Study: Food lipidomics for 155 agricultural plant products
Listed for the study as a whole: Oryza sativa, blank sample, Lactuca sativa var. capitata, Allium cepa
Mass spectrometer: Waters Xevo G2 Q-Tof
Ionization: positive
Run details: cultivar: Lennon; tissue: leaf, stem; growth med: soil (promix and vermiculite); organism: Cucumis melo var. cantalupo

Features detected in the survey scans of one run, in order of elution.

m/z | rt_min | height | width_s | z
171.139 | 10.95 | 3.5e2 | 2 | -
1085.971 | 10.95 | 9.8e2 | 7 | -
1135.818 | 10.95 | 6.7e2 | 3 | -
907.525 | 10.95 | 4.1e2 | 4 | -
1087.961 | 10.96 | 6.8e2 | 3 | -
904.878 | 10.96 | 6.0e2 | 2 | -
894.537 | 10.96 | 5.9e2 | 1 | -
915.858 | 10.96 | 3.8e2 | 4 | -
996.925 | 10.96 | 1.1e3 | 2 | -
207.164 | 10.96 | 3.2e2 | 4 | -
905.885 | 10.97 | 6.4e2 | 5 | -
756.553 | 10.97 | 4.9e2 | 5 | -
981.896 | 10.97 | 4.8e2 | 3 | -
167.037 | 10.97 | 4.1e2 | 1 | -
871.570 | 10.97 | 9.5e2 | 8 | 1
926.878 | 10.97 | 5.5e2 | 3 | 1
714.503 | 10.97 | 4.5e2 | 6 | -
878.861 | 10.97 | 3.4e2 | 3 | -
690.506 | 10.98 | 6.9e2 | 9 | -
995.924 | 10.98 | 6.8e2 | 4 | -
904.860 | 10.98 | 6.2e2 | 2 | -
158.155 | 10.98 | 4.1e2 | 3 | -
996.949 | 10.99 | 7.0e2 | 3 | -
199.169 | 10.99 | 5.0e2 | 3 | -
301.215 | 10.99 | 4.6e2 | 7 | -
980.893 | 10.99 | 4.5e2 | 3 | -
190.963 | 11.00 | 6.0e2 | 2 | -
1044.777 | 11.00 | 4.0e2 | 3 | -
409.383 | 11.00 | 1.2e3 | 4 | -
894.553 | 11.00 | 4.4e2 | 2 | -
982.935 | 11.00 | 3.6e2 | 4 | -
279.163 | 11.00 | 3.6e2 | 4 | -
691.502 | 11.00 | 3.4e2 | 2 | -
149.021 | 11.00 | 8.4e2 | 1 | -
427.371 | 11.00 | 5.2e2 | 6 | -
1043.794 | 11.00 | 4.8e2 | 1 | -
996.935 | 11.00 | 4.2e2 | 3 | -
142.125 | 11.00 | 3.5e2 | 3 | -
147.934 | 11.01 | 7.2e2 | 2 | -
894.529 | 11.01 | 6.6e2 | 1 | -
915.882 | 11.01 | 6.0e2 | 1 | -
716.525 | 11.01 | 4.4e2 | 2 | -
111.092 | 11.02 | 9.9e2 | 6 | -
207.160 | 11.03 | 4.4e2 | 5 | -
410.382 | 11.03 | 3.9e2 | 2 | -
171.146 | 11.03 | 5.5e2 | 2 | -
409.369 | 11.03 | 4.9e2 | 3 | -
156.139 | 11.03 | 4.6e2 | 2 | -
142.122 | 11.03 | 4.2e2 | 2 | -
871.575 | 11.04 | 1.2e3 | 3 | -
128.106 | 11.04 | 6.9e2 | 3 | -
427.382 | 11.04 | 5.7e2 | 2 | -
956.922 | 11.04 | 4.6e2 | 2 | -
954.876 | 11.04 | 1.0e3 | 2 | -
690.515 | 11.04 | 4.8e2 | 4 | -
129.106 | 11.04 | 3.9e2 | 2 | -
866.812 | 11.04 | 3.5e2 | 2 | -
118.086 | 11.04 | 3.4e2 | 5 | -
170.127 | 11.05 | 1.3e3 | 2 | -
954.912 | 11.05 | 7.3e2 | 1 | -
190.954 | 11.05 | 6.8e2 | 3 | -
149.930 | 11.06 | 1.1e3 | 4 | -
139.124 | 11.06 | 5.9e2 | 7 | -
183.142 | 11.06 | 4.7e2 | 1 | -
893.551 | 11.06 | 4.2e2 | 3 | -
536.438 | 11.06 | 3.8e2 | 2 | -
1044.957 | 11.06 | 7.1e2 | 2 | -
758.562 | 11.07 | 4.0e2 | 3 | -
718.446 | 11.07 | 3.4e2 | 3 | -
125.107 | 11.07 | 7.7e2 | 6 | -
111.091 | 11.07 | 7.6e2 | 5 | -
872.568 | 11.08 | 4.8e2 | 2 | -
1247.074 | 11.09 | 4.6e2 | 4 | -
156.136 | 11.09 | 3.2e2 | 2 | -
188.958 | 11.09 | 8.6e2 | 6 | -
392.290 | 11.10 | 7.0e2 | 2 | -
427.378 | 11.10 | 6.0e2 | 4 | -
137.109 | 11.11 | 3.6e2 | 2 | -
128.107 | 11.11 | 9.7e2 | 10 | -
142.123 | 11.11 | 5.2e2 | 6 | -
237.173 | 11.11 | 3.6e2 | 2 | -
893.532 | 11.12 | 8.1e2 | 3 | -
129.102 | 11.12 | 5.9e2 | 2 | -
690.494 | 11.12 | 5.1e2 | 2 | -
167.037 | 11.12 | 3.4e2 | 7 | -
693.449 | 11.12 | 3.3e2 | 6 | -
147.932 | 11.12 | 1.1e3 | 13 | -
714.484 | 11.12 | 4.9e2 | 1 | -
871.576 | 11.12 | 1.1e3 | 3 | -
710.475 | 11.12 | 3.6e2 | 3 | -
756.552 | 11.13 | 3.8e2 | 5 | -
695.457 | 11.13 | 3.5e2 | 3 | -
392.282 | 11.13 | 3.9e2 | 4 | -
688.494 | 11.14 | 7.0e2 | 2 | 1
155.118 | 11.14 | 5.4e2 | 2 | -
338.345 | 11.14 | 3.5e2 | 3 | -
688.479 | 11.14 | 7.2e2 | 2 | -
151.125 | 11.14 | 6.0e2 | 3 | -
1035.952 | 11.14 | 3.5e2 | 2 | -
170.154 | 11.15 | 3.9e2 | 1 | -
758.568 | 11.15 | 3.8e2 | 4 | -
171.150 | 11.15 | 5.6e2 | 2 | -
158.158 | 11.15 | 3.9e2 | 1 | -
436.335 | 11.15 | 3.4e2 | 1 | -
151.122 | 11.15 | 6.5e2 | 8 | -
1037.958 | 11.15 | 4.2e2 | 1 | -
716.518 | 11.15 | 3.8e2 | 3 | -
409.375 | 11.16 | 9.7e2 | 1 | -
690.508 | 11.16 | 6.6e2 | 3 | -
171.145 | 11.17 | 4.8e2 | 4 | -
197.163 | 11.17 | 3.7e2 | 2 | -
209.155 | 11.17 | 3.6e2 | 2 | -
279.158 | 11.17 | 3.4e2 | 2 | -
997.940 | 11.17 | 4.7e2 | 2 | -
158.154 | 11.17 | 3.9e2 | 7 | -
207.163 | 11.17 | 3.3e2 | 8 | -
872.548 | 11.18 | 7.2e2 | 2 | -
139.122 | 11.18 | 4.2e2 | 1 | -
207.157 | 11.18 | 3.3e2 | 4 | -
712.489 | 11.18 | 5.5e2 | 9 | -
156.139 | 11.18 | 4.7e2 | 4 | -
1035.971 | 11.18 | 4.5e2 | 3 | -
1036.974 | 11.19 | 9.4e2 | 6 | 1
190.959 | 11.19 | 8.7e2 | 11 | -
142.126 | 11.19 | 4.0e2 | 6 | -
137.110 | 11.19 | 3.7e2 | 2 | -
392.289 | 11.19 | 5.4e2 | 2 | -
691.505 | 11.19 | 4.5e2 | 3 | -
1023.968 | 11.19 | 4.0e2 | 4 | -
1036.958 | 11.20 | 6.8e2 | 3 | -
1037.983 | 11.20 | 4.7e2 | 1 | -
1084.801 | 11.20 | 3.6e2 | 2 | -
1064.989 | 11.20 | 3.4e2 | 3 | -
893.532 | 11.20 | 5.8e2 | 1 | -
167.032 | 11.21 | 7.9e2 | 2 | -
190.956 | 11.21 | 7.0e2 | 1 | -
114.095 | 11.22 | 6.7e2 | 2 | -
710.475 | 11.22 | 5.3e2 | 2 | -
688.492 | 11.22 | 9.1e2 | 6 | -
968.918 | 11.22 | 5.5e2 | 2 | -
981.931 | 11.23 | 1.0e3 | 3 | -
969.928 | 11.23 | 4.8e2 | 2 | -
983.981 | 11.23 | 4.8e2 | 3 | -
1023.948 | 11.23 | 3.4e2 | 3 | -
147.929 | 11.24 | 1.4e3 | 5 | -
125.113 | 11.24 | 4.1e2 | 2 | -
170.128 | 11.24 | 1.2e3 | 2 | -
968.950 | 11.24 | 4.7e2 | 7 | -
190.960 | 11.25 | 1.0e3 | 5 | -
125.107 | 11.25 | 8.8e2 | 1 | -
171.154 | 11.25 | 4.4e2 | 4 | -
199.169 | 11.25 | 3.7e2 | 5 | -
983.955 | 11.25 | 9.6e2 | 3 | 1
183.145 | 11.25 | 7.5e2 | 2 | -
893.543 | 11.25 | 6.6e2 | 7 | 1
712.482 | 11.25 | 5.7e2 | 3 | -
945.859 | 11.25 | 4.7e2 | 3 | 1
137.104 | 11.25 | 3.5e2 | 3 | -
872.581 | 11.26 | 3.8e2 | 3 | -
183.154 | 11.26 | 5.6e2 | 1 | -
301.226 | 11.26 | 3.4e2 | 2 | -
170.132 | 11.26 | 1.2e3 | 2 | -
688.478 | 11.26 | 6.6e2 | 2 | -
171.150 | 11.26 | 3.2e2 | 3 | -
147.933 | 11.27 | 1.0e3 | 3 | -
139.124 | 11.27 | 6.2e2 | 2 | -
251.186 | 11.27 | 5.0e2 | 2 | -
981.929 | 11.27 | 7.3e2 | 3 | -
690.504 | 11.27 | 6.1e2 | 2 | -
410.392 | 11.27 | 4.5e2 | 4 | -
536.424 | 11.27 | 3.4e2 | 3 | -
149.931 | 11.28 | 1.2e3 | 4 | -
984.942 | 11.28 | 7.5e2 | 3 | -
392.294 | 11.28 | 3.8e2 | 3 | -
710.475 | 11.29 | 1.1e3 | 2 | -
946.847 | 11.29 | 4.1e2 | 5 | -
964.921 | 11.29 | 3.7e2 | 5 | -
170.125 | 11.30 | 1.5e3 | 2 | -
188.960 | 11.30 | 1.0e3 | 7 | -
171.152 | 11.30 | 4.6e2 | 2 | -
1056.972 | 11.30 | 5.8e2 | 2 | -
714.509 | 11.30 | 3.8e2 | 3 | -
894.571 | 11.31 | 5.3e2 | 2 | -
942.937 | 11.31 | 4.4e2 | 2 | -
167.037 | 11.31 | 3.9e2 | 3 | -
158.152 | 11.31 | 4.4e2 | 4 | -
1087.993 | 11.31 | 3.9e2 | 2 | -
942.892 | 11.31 | 3.4e2 | 2 | -
758.570 | 11.32 | 5.9e2 | 2 | -
756.547 | 11.32 | 4.9e2 | 7 | -
183.149 | 11.32 | 9.0e2 | 11 | -
147.935 | 11.33 | 8.0e2 | 3 | -
1090.010 | 11.33 | 3.7e2 | 1 | -
716.514 | 11.33 | 3.6e2 | 4 | -
968.916 | 11.33 | 3.2e2 | 2 | -
766.747 | 11.33 | 4.5e2 | 3 | -
1088.976 | 11.34 | 4.2e2 | 2 | -
427.377 | 11.34 | 6.7e2 | 3 | 1
170.153 | 11.34 | 3.7e2 | 4 | -
199.174 | 11.34 | 3.3e2 | 3 | -
